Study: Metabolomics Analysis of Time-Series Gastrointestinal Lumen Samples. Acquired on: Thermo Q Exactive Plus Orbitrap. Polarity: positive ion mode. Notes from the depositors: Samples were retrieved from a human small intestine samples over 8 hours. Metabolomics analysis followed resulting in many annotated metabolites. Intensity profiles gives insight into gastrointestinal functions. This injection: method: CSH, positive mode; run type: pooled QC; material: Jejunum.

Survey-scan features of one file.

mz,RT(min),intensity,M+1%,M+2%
134.1181,0.41,3.9e5,-,-
245.1009,0.41,3.9e5,-,-
307.0706,0.41,3.8e5,-,-
157.0842,0.41,3.6e5,-,-
214.1450,0.41,3.5e5,-,-
158.1546,0.41,3.4e5,-,-
199.1085,0.41,3.1e5,-,-
204.1030,0.41,3.1e5,-,-
277.1065,0.41,2.8e5,-,-
283.1764,0.41,2.8e5,-,-
196.0971,0.41,2.7e5,-,-
219.0276,0.41,2.7e5,-,-
140.0713,0.41,2.6e5,-,-
475.3275,0.41,2.6e5,-,-
202.1811,0.41,2.5e5,-,-
305.1593,0.41,2.5e5,-,-
254.1622,0.41,2.5e5,-,-
344.2295,0.41,2.4e5,-,-
266.1398,0.41,2.2e5,-,-
153.0666,0.41,2.1e5,-,-
388.2557,0.41,2.1e5,-,-
216.1028,0.41,1.6e5,-,-
232.1553,0.41,1.6e5,-,-
222.1135,0.41,1.6e5,-,-
317.1392,0.41,1.3e5,-,-
125.0715,0.41,1.3e5,-,-
174.0533,0.42,8.4e5,-,-
261.1128,0.42,8.3e5,-,-
124.0763,0.42,7.6e5,-,-
240.1816,0.42,7.0e5,-,-
196.1561,0.42,6.3e5,-,-
120.0813,0.42,5.2e5,-,-
190.1447,0.42,4.1e5,-,-
121.0402,0.42,3.7e5,-,-
192.1604,0.42,3.7e5,-,-
122.0969,0.42,3.7e5,-,-
133.0865,0.42,3.4e5,-,-
243.1838,0.42,3.3e5,-,-
174.0919,0.42,3.2e5,-,-
123.0558,0.42,2.9e5,-,-
185.1293,0.42,2.8e5,-,-
150.0920,0.42,2.7e5,-,-
178.1235,0.42,2.3e5,-,-
174.1498,0.42,2.1e5,-,-
152.1062,0.42,2.1e5,-,-
177.1129,0.42,1.8e5,-,-
252.0469,0.42,1.7e5,-,-
208.0977,0.42,1.7e5,-,-
154.0869,0.42,1.4e5,-,-
170.0820,0.42,1.4e5,-,-
244.0980,0.43,2.7e5,-,-
176.0713,0.43,2.4e5,-,-
206.1396,0.43,2.1e5,-,-
175.1198,0.43,4.2e5,-,-
214.1508,0.43,3.3e5,-,-
215.1261,0.44,8.6e5,-,-
249.1586,0.44,6.1e5,-,-
200.0746,0.44,4.7e5,-,-
181.0728,0.44,4.6e5,-,-
225.1108,0.44,3.8e5,-,-
560.2657,0.44,3.4e5,-,-
385.1968,0.44,3.1e5,-,-
138.0920,0.44,3.1e5,-,-
208.1321,0.44,2.6e5,-,-
536.3279,0.44,2.2e5,-,-
226.1426,0.44,2.2e5,-,-
267.1217,0.44,2.1e5,-,-
579.3533,0.44,2.1e5,-,-
341.1592,0.44,2.0e5,-,-
188.1079,0.44,1.8e5,-,-
577.3377,0.44,1.8e5,-,-
179.1287,0.44,1.8e5,-,-
318.1827,0.44,1.7e5,-,-
223.0950,0.44,1.7e5,-,-
240.1452,0.44,1.6e5,-,-
283.1168,0.44,1.6e5,-,-
295.1168,0.44,1.6e5,-,-
297.1327,0.44,1.5e5,-,-
133.3294,0.44,1.5e5,-,-
496.3111,0.44,1.5e5,-,-
241.1060,0.44,1.5e5,-,-
367.1304,0.44,1.4e5,-,-
241.2046,0.45,6.1e5,-,-
197.1293,0.45,5.3e5,17,-
224.1267,0.45,4.9e5,-,-
183.1024,0.45,4.5e5,-,-
283.1530,0.45,4.4e5,-,-
184.1340,0.45,4.0e5,-,-
286.2026,0.45,3.9e5,-,-
308.1871,0.45,3.6e5,-,-
340.2609,0.45,3.5e5,-,-
217.1919,0.45,3.5e5,-,-
198.1287,0.45,3.5e5,-,-
158.1182,0.45,3.4e5,-,-
202.1447,0.45,3.4e5,-,-
155.1073,0.45,3.1e5,-,-
285.1111,0.45,2.9e5,-,-
331.1876,0.45,2.8e5,-,-
288.1819,0.45,2.8e5,-,-
239.1189,0.45,2.7e5,-,-
